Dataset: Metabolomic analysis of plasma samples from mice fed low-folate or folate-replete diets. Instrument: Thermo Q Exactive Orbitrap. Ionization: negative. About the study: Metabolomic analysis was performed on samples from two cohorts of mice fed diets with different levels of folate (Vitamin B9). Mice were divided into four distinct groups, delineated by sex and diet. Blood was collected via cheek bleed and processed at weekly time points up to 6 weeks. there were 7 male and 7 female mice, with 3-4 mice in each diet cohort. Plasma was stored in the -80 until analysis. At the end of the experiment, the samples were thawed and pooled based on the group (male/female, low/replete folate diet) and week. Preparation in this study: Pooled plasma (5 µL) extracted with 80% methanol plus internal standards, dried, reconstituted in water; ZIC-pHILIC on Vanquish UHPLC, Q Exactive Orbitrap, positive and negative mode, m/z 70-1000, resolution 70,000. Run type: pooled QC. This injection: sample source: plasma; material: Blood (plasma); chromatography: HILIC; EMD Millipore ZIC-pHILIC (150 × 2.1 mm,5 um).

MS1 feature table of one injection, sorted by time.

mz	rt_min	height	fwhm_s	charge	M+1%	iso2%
211.134	13.96	2.2e4	70	-	-	-
210.914	13.96	2.0e4	138	-	-	-
269.104	13.96	1.9e4	159	-	-	-
140.966	13.98	5.1e4	326	-	-	-
176.930	13.98	2.6e4	109	-	-	-
172.966	13.98	2.0e4	21	-	-	-
132.868	13.98	1.9e4	55	-	-	-
172.952	13.98	1.7e4	10	-	-	-
240.144	13.98	1.7e4	112	-	-	-
371.067	14.02	1.4e4	109	-	-	-
114.936	14.04	6.1e4	8	-	-	-
341.193	14.06	2.1e4	17	-	-	-
119.035	14.08	1.7e4	51	-	-	-
194.083	14.08	1.6e4	102	-	-	-
211.061	14.12	2.3e4	27	-	-	-
362.149	14.12	2.1e4	22	-	-	-
213.085	14.12	1.6e4	16	-	-	-
174.102	14.14	2.4e4	16	-	-	-
242.177	14.14	1.7e4	36	-	-	-
295.034	14.14	1.6e4	19	-	-	-
114.936	14.16	6.2e4	7	-	-	-
156.078	14.16	4.6e4	17	-	-	-
384.193	14.16	3.4e4	18	-	-	-
317.025	14.16	1.9e4	18	-	-	-
253.077	14.16	1.9e4	21	-	-	-
154.051	14.16	1.7e4	24	-	-	-
369.052	14.16	1.5e4	21	-	-	-
94.030	14.16	1.4e4	142	-	-	-
235.079	14.18	8.5e4	21	-	-	-
138.094	14.18	4.7e4	21	-	-	-
187.072	14.18	2.0e4	17	-	-	-
279.069	14.18	1.8e4	19	-	-	-
93.019	14.18	1.6e4	83	-	-	-
369.199	14.20	3.3e4	16	-	-	-
379.207	14.20	1.5e4	11	-	-	-
166.062	14.20	1.5e4	16	-	-	-
301.051	14.22	5.7e4	23	-	-	-
455.016	14.22	1.5e4	12	-	-	-
229.062	14.24	2.1e4	21	-	-	-
341.044	14.24	1.9e4	24	-	-	-
245.088	14.24	1.6e4	17	-	-	-
114.936	14.26	6.2e4	64	-	-	-
205.095	14.28	3.4e4	21	-	-	-
418.848	14.30	1.7e4	148	-	-	-
74.025	14.30	1.6e4	91	-	-	-
71.014	14.30	1.5e4	15	-	-	-
94.984	14.36	2.7e4	23	-	-	-
438.867	14.38	1.9e4	15	-	-	-
360.878	14.38	1.6e4	85	-	-	-
154.051	14.46	1.5e4	12	-	-	-
223.109	14.50	1.7e4	28	-	-	-
268.072	14.52	1.6e4	27	-	-	-
136.937	14.54	3.3e4	233	-	-	-
236.174	14.54	2.3e4	106	-	-	-
154.063	14.56	1.5e4	66	-	-	-
166.062	14.56	1.5e4	50	-	-	-
232.937	14.58	2.2e4	59	-	-	-
151.052	14.58	1.5e4	119	-	-	-
175.955	14.60	1.8e4	166	-	-	-
224.093	14.60	1.6e4	24	-	-	-
172.930	14.62	2.9e4	85	-	-	-
141.056	14.62	1.7e4	260	-	-	-
166.124	14.62	1.6e4	7	-	-	-
210.114	14.62	1.5e4	24	-	-	-
94.984	14.69	2.8e4	21	-	-	-
172.952	14.71	2.0e4	23	-	-	-
460.848	14.71	1.6e4	13	-	-	-
470.010	14.71	1.5e4	76	-	-	-
82.030	14.79	1.8e4	192	-	-	-
216.965	14.81	1.5e4	44	-	-	-
152.972	14.83	3.0e4	166	-	-	-
251.166	14.83	1.6e4	148	-	-	-
461.161	14.85	1.7e4	40	-	-	-
212.076	14.85	1.6e4	36	-	-	-
416.843	14.85	1.5e4	68	-	-	-
172.951	14.87	2.5e4	44	-	-	-
239.112	14.87	1.5e4	30	-	-	-
152.072	14.87	1.5e4	69	-	-	-
396.837	14.87	1.4e4	12	-	-	-
212.938	14.89	1.5e4	116	-	-	-
172.966	14.93	2.2e4	8	-	-	-
300.904	14.97	2.2e4	53	-	-	-
200.952	14.97	1.7e4	118	-	-	-
211.135	15.01	1.6e4	155	-	-	-
270.889	15.03	1.7e4	38	-	-	-
196.929	15.03	1.7e4	33	-	-	-
192.912	15.05	7.8e4	103	-	-	-
114.934	15.05	3.5e4	41	-	-	-
143.916	15.05	2.5e4	80	-	-	-
118.927	15.05	2.4e4	45	-	-	-
372.867	15.05	1.6e4	50	-	-	-
268.072	15.05	1.5e4	19	-	-	-
350.862	15.07	6.3e4	123	1	31	-
277.932	15.07	2.5e4	172	-	-	-
241.966	15.07	1.5e4	57	-	-	-
393.864	15.09	1.5e4	38	-	-	-
273.884	15.13	6.4e4	103	-	-	-
196.904	15.13	6.1e4	117	-	-	-
154.051	15.13	1.5e4	29	-	-	-
321.896	15.15	1.8e4	44	-	-	-
116.080	15.15	1.6e4	155	-	-	-
274.925	15.15	1.5e4	25	-	-	-
117.929	15.17	6.9e4	76	-	-	-
428.839	15.17	2.3e4	78	-	-	-
181.062	15.17	1.5e4	107	-	-	-
196.911	15.19	2.3e4	30	-	-	-
172.952	15.19	2.3e4	15	-	-	-
176.896	15.21	2.4e4	61	-	-	-
327.986	15.21	2.0e4	114	-	-	-
231.088	15.21	1.8e4	8	-	-	-
438.867	15.21	1.6e4	69	-	-	-
268.072	15.21	1.5e4	30	-	-	-
144.976	15.25	1.6e4	52	-	-	-
176.942	15.25	1.5e4	38	-	-	-
94.993	15.27	9.6e4	120	-	-	-
232.937	15.27	2.1e4	45	-	-	-
239.112	15.27	1.5e4	25	-	-	-
173.082	15.29	1.6e4	104	-	-	-
282.253	15.31	1.5e4	8	-	-	-
302.929	15.33	1.8e4	206	-	-	-
90.028	15.35	1.5e4	66	-	-	-
125.900	15.37	6.6e4	30	-	-	-
167.054	15.37	1.7e4	58	-	-	-
510.877	15.37	1.7e4	68	-	-	-
330.861	15.37	1.5e4	6	-	-	-
125.900	15.47	6.9e4	9	-	-	-
166.062	15.50	1.6e4	24	-	-	-
293.892	15.52	8.1e4	193	-	-	-
460.848	15.52	1.8e4	42	-	-	-
321.896	15.52	1.8e4	142	-	-	-
305.995	15.52	1.8e4	127	-	-	-
155.002	15.54	1.5e4	49	-	-	-
153.031	15.56	1.5e4	25	-	-	-
181.959	15.56	1.5e4	62	-	-	-
174.963	15.60	6.9e4	244	-	-	-
294.889	15.60	5.6e4	164	-	-	-
172.966	15.60	2.2e4	19	-	-	-
150.056	15.60	1.7e4	27	-	-	-
342.136	15.60	1.5e4	8	-	-	-
172.952	15.62	2.2e4	22	-	-	-
172.918	15.62	1.7e4	168	-	-	-
311.902	15.64	4.7e4	174	-	-	-
105.019	15.64	1.5e4	28	-	-	-
210.932	15.68	5.5e4	97	-	-	-
140.011	15.68	1.6e4	55	-	-	-
227.129	15.68	1.6e4	24	-	-	-
191.057	15.68	1.5e4	98	-	-	-
489.068	15.70	1.5e4	52	-	-	-
91.040	15.70	1.4e4	28	-	-	-
298.830	15.72	3.2e4	22	-	-	-
78.959	15.72	2.7e4	13	-	-	-
254.884	15.72	2.6e4	45	-	-	-
510.877	15.72	1.8e4	92	-	-	-
239.872	15.72	1.6e4	49	-	-	-
286.913	15.74	8.1e4	108	-	-	-
467.142	15.74	6.1e4	91	-	-	-
378.844	15.74	3.2e4	19	-	-	-
388.893	15.74	3.0e4	32	-	-	-
430.836	15.74	2.3e4	62	-	-	-
240.897	15.74	2.1e4	15	-	-	-
471.963	15.74	1.9e4	15	-	-	-
242.873	15.74	1.8e4	63	-	-	-
287.912	15.74	1.6e4	66	-	-	-
332.862	15.74	1.6e4	15	-	-	-
388.821	15.74	1.5e4	24	-	-	-
484.881	15.76	8.8e4	23	-	-	-
396.866	15.76	4.8e4	32	1	31	23
118.942	15.76	4.1e4	17	-	-	-
274.881	15.76	3.9e4	112	-	-	-
400.826	15.76	3.5e4	12	-	-	-
562.859	15.76	3.0e4	19	-	-	-
254.982	15.76	2.8e4	16	-	-	-
466.870	15.76	2.7e4	19	-	-	-
414.877	15.76	2.4e4	24	-	-	-
273.892	15.76	2.4e4	39	-	-	-
352.859	15.76	2.4e4	62	-	-	-
322.849	15.76	2.2e4	27	-	-	-
486.878	15.76	1.8e4	24	-	-	-
270.889	15.76	1.5e4	47	-	-	-
371.869	15.78	2.5e4	56	-	-	-
358.839	15.78	2.3e4	19	-	-	-
149.098	15.78	1.9e4	25	-	-	-
544.847	15.78	1.8e4	15	-	-	-
545.119	15.78	1.8e4	78	-	-	-
493.944	15.78	1.7e4	12	-	-	-
316.848	15.78	1.6e4	39	-	-	-
315.849	15.78	1.5e4	24	-	-	-
282.856	15.80	1.2e5	17	-	-	-
411.091	15.80	5.0e4	115	-	-	-
133.015	15.80	2.4e4	157	-	-	-
255.881	15.80	2.3e4	85	-	-	-
276.848	15.80	2.2e4	21	-	-	-
103.999	15.80	1.8e4	200	-	-	-
158.926	15.82	7.9e4	21	-	-	-
340.841	15.82	4.9e4	15	-	-	-
362.823	15.82	2.9e4	18	-	-	-
311.169	15.82	2.4e4	91	-	-	-
390.950	15.82	2.3e4	91	-	-	-
343.065	15.82	2.3e4	63	-	-	-
485.880	15.82	2.3e4	19	-	-	-
192.024	15.82	1.7e4	47	-	-	-
412.075	15.82	1.7e4	107	-	-	-
241.218	15.82	1.6e4	39	-	-	-
208.935	15.84	1.2e5	135	-	-	-
370.870	15.84	9.3e4	136	-	-	-
136.992	15.84	4.1e4	121	-	-	-
137.941	15.84	2.8e4	50	-	-	-
94.984	15.84	2.6e4	45	-	-	-
468.144	15.84	1.9e4	49	-	-	-
288.910	15.86	4.1e4	91	-	-	-
474.844	15.86	3.0e4	19	-	-	-
325.185	15.88	2.9e4	135	-	-	-
172.966	15.88	2.2e4	22	-	-	-
374.854	15.88	1.8e4	13	-	-	-
172.993	15.88	1.7e4	154	-	-	-
272.895	15.88	1.7e4	109	-	-	-
135.945	15.90	6.2e4	133	-	-	-
149.061	15.90	1.7e4	214	-	-	-
364.890	15.92	2.0e4	62	-	-	-
159.030	15.94	1.7e4	68	-	-	-
241.966	15.94	1.5e4	61	-	-	-
172.001	15.94	1.5e4	63	-	-	-
461.161	15.96	1.8e4	149	-	-	-
119.035	15.96	1.8e4	100	-	-	-
268.902	15.96	1.5e4	57	-	-	-
135.030	15.96	1.5e4	51	-	-	-
372.867	15.98	2.2e4	68	-	-	-
176.896	15.98	1.7e4	32	-	-	-
381.863	15.98	1.5e4	55	-	-	-
114.936	16.00	6.3e4	133	-	-	-
172.952	16.00	2.4e4	13	-	-	-
236.871	16.00	1.6e4	66	-	-	-
386.183	16.00	1.4e4	52	-	-	-
279.164	16.02	2.1e4	124	-	-	-
125.097	16.04	1.5e4	70	-	-	-
265.149	16.06	5.1e4	172	-	-	-
172.950	16.06	2.9e4	68	-	-	-
219.165	16.06	1.6e4	10	-	-	-
139.077	16.06	1.5e4	17	-	-	-
385.064	16.10	1.5e4	52	-	-	-
269.104	16.10	1.5e4	35	-	-	-
125.900	16.12	8.1e4	67	-	-	-
329.925	16.12	3.3e4	172	-	-	-
288.950	16.12	1.5e4	32	-	-	-
141.003	16.14	1.8e4	127	-	-	-
438.826	16.14	1.7e4	17	-	-	-
181.062	16.14	1.6e4	92	-	-	-
127.015	16.14	1.5e4	125	-	-	-
408.839	16.14	1.5e4	10	-	-	-
398.825	16.16	3.3e4	17	-	-	-
79.957	16.16	2.6e4	216	-	-	-
305.177	16.16	1.5e4	169	-	-	-
198.866	16.18	1.8e4	115	-	-	-
148.962	16.18	1.7e4	208	-	-	-
167.054	16.18	1.5e4	7	-	-	-
300.911	16.20	1.8e4	24	-	-	-
149.098	16.20	1.5e4	21	-	-	-
216.831	16.24	1.8e4	142	-	-	-
168.949	16.26	2.2e4	269	-	-	-
134.865	16.28	2.0e4	130	-	-	-
393.958	16.28	1.8e4	114	-	-	-
418.848	16.28	1.6e4	28	-	-	-
158.977	16.28	1.6e4	118	-	-	-
99.020	16.28	1.5e4	171	-	-	-
91.040	16.28	1.5e4	110	-	-	-
268.072	16.28	1.5e4	22	-	-	-
371.067	16.28	1.5e4	66	-	-	-
393.864	16.30	1.9e4	58	-	-	-
315.886	16.32	2.0e4	114	-	-	-
150.056	16.32	1.5e4	30	-	-	-
251.948	16.34	1.8e4	70	-	-	-
97.030	16.34	1.8e4	80	-	-	-
235.922	16.34	1.7e4	141	-	-	-
203.057	16.39	1.6e4	132	-	-	-
172.966	16.41	2.4e4	38	-	-	-
360.878	16.41	1.5e4	53	-	-	-
342.136	16.41	1.4e4	56	-	-	-
234.922	16.43	1.2e5	234	-	-	-
197.082	16.43	1.5e4	59	-	-	-
219.165	16.43	1.5e4	17	-	-	-
172.951	16.45	2.6e4	23	-	-	-
480.822	16.45	1.5e4	12	-	-	-
330.861	16.45	1.5e4	57	-	-	-
154.941	16.45	1.5e4	17	-	-	-
72.970	16.49	1.6e4	106	-	-	-
330.923	16.51	2.3e4	124	-	-	-
396.837	16.51	1.6e4	13	-	-	-
207.831	16.51	1.5e4	34	-	-	-
313.932	16.53	6.0e4	109	-	-	-
151.052	16.57	1.6e4	104	-	-	-
125.025	16.57	1.5e4	81	-	-	-
414.846	16.61	5.9e4	210	-	-	-
172.951	16.61	2.5e4	25	-	-	-
94.978	16.65	2.7e4	33	-	-	-
125.900	16.67	7.7e4	39	1	18	-
498.832	16.67	2.0e4	108	-	-	-
182.956	16.71	2.3e4	93	-	-	-
196.937	16.71	2.2e4	255	-	-	-
200.952	16.71	1.5e4	35	-	-	-
250.948	16.75	1.1e5	221	-	-	-
277.145	16.75	3.1e4	333	-	-	-
100.986	16.77	1.2e5	457	-	-	-
224.093	16.77	1.6e4	21	-	-	-
438.826	16.77	1.5e4	16	-	-	-
327.986	16.79	1.7e4	109	-	-	-
210.114	16.79	1.6e4	66	-	-	-
135.030	16.79	1.5e4	66	-	-	-
139.077	16.81	1.7e4	95	-	-	-
172.951	16.85	2.9e4	64	-	-	-
372.866	16.85	1.6e4	10	-	-	-
392.865	16.87	6.4e4	208	-	-	-
235.954	16.87	3.1e4	147	-	-	-
391.909	16.87	1.5e4	27	-	-	-
232.937	16.93	3.0e4	108	-	-	-
172.966	16.93	2.6e4	19	-	-	-
332.897	16.93	2.3e4	167	-	-	-
290.030	16.95	3.5e4	325	-	-	-
314.887	16.97	1.0e5	204	-	-	-
320.896	16.99	8.7e4	323	-	-	-
296.877	16.99	1.5e4	15	-	-	-
437.827	16.99	1.5e4	19	-	-	-
300.905	17.05	1.8e4	121	-	-	-
159.030	17.05	1.6e4	59	-	-	-
251.948	17.05	1.6e4	16	-	-	-
166.062	17.07	1.7e4	141	-	-	-
238.901	17.11	1.7e4	108	-	-	-
181.959	17.13	1.6e4	96	-	-	-
179.057	17.13	1.5e4	36	-	-	-
125.900	17.17	7.3e4	25	-	-	-
79.957	17.17	2.2e4	63	-	-	-
421.856	17.17	1.7e4	12	-	-	-
232.937	17.19	2.5e4	42	-	-	-
362.866	17.19	1.8e4	11	-	-	-
105.020	17.21	1.5e4	97	-	-	-
180.959	17.23	1.0e5	325	-	-	-
154.960	17.23	7.4e4	214	-	-	-
219.165	17.23	1.5e4	13	-	-	-
394.862	17.23	1.5e4	10	-	-	-
116.080	17.28	1.7e4	116	-	-	-
222.916	17.30	1.2e5	252	-	-	-
294.912	17.32	2.4e4	50	-	-	-
172.952	17.32	2.2e4	13	-	-	-
172.966	17.34	2.1e4	23	-	-	-
438.866	17.34	1.8e4	131	-	-	-
176.942	17.36	2.1e4	133	-	-	-
316.883	17.36	1.7e4	74	-	-	-
219.187	17.36	1.5e4	11	-	-	-
100.004	17.36	1.5e4	39	-	-	-
520.812	17.38	2.4e4	47	-	-	-
281.903	17.38	1.5e4	12	-	-	-
94.978	17.40	2.6e4	34	-	-	-
336.869	17.44	4.1e4	125	-	-	-
262.920	17.44	2.1e4	66	-	-	-
241.218	17.48	1.9e4	73	-	-	-
172.970	17.50	6.5e4	204	-	-	-
392.835	17.50	1.7e4	27	-	-	-
326.852	17.50	1.4e4	36	-	-	-
114.936	17.52	6.0e4	19	-	-	-
436.829	17.52	3.7e4	123	-	-	-
360.889	17.54	4.0e4	84	-	-	-
260.929	17.56	3.2e4	115	-	-	-
240.144	17.56	1.4e4	115	-	-	-
238.892	17.58	2.5e4	40	-	-	-
476.821	17.58	2.1e4	45	-	-	-
141.056	17.58	1.7e4	62	-	-	-
322.886	17.60	1.8e4	45	-	-	-
125.900	17.62	6.1e4	16	-	-	-
460.848	17.62	2.5e4	55	-	-	-
247.931	17.62	1.5e4	47	-	-	-
256.915	17.64	1.5e4	35	-	-	-
158.945	17.64	1.5e4	52	-	-	-
312.012	17.66	7.8e4	124	-	-	-
172.950	17.66	2.1e4	11	-	-	-
248.928	17.66	2.0e4	51	-	-	-
274.925	17.66	1.8e4	69	-	-	-
254.920	17.70	7.9e4	159	-	-	-
286.923	17.70	2.0e4	35	-	-	-
542.793	17.70	1.9e4	57	-	-	-
276.902	17.70	1.9e4	50	-	-	-
354.880	17.74	5.2e4	91	-	-	-
362.867	17.74	1.7e4	16	-	-	-
119.035	17.74	1.6e4	29	-	-	-
306.898	17.74	1.5e4	11	-	-	-
149.061	17.74	1.5e4	21	-	-	-
246.930	17.76	8.6e4	121	-	-	-
442.835	17.76	1.7e4	33	-	-	-
376.862	17.78	6.1e4	52	-	-	-
234.945	17.78	2.3e4	15	-	-	-
262.908	17.80	7.3e4	92	-	-	-
316.894	17.80	2.3e4	17	-	-	-
437.828	17.80	1.6e4	41	-	-	-
526.820	17.80	1.6e4	35	-	-	-
310.878	17.82	1.1e5	47	-	-	-
328.880	17.82	5.3e4	58	-	-	-
194.953	17.82	3.6e4	84	-	-	-
343.871	17.82	3.3e4	6	-	-	-
282.911	17.82	2.9e4	13	-	-	-
429.839	17.82	2.6e4	8	-	-	-
528.808	17.82	2.1e4	12	-	-	-
594.783	17.82	1.8e4	8	-	-	-
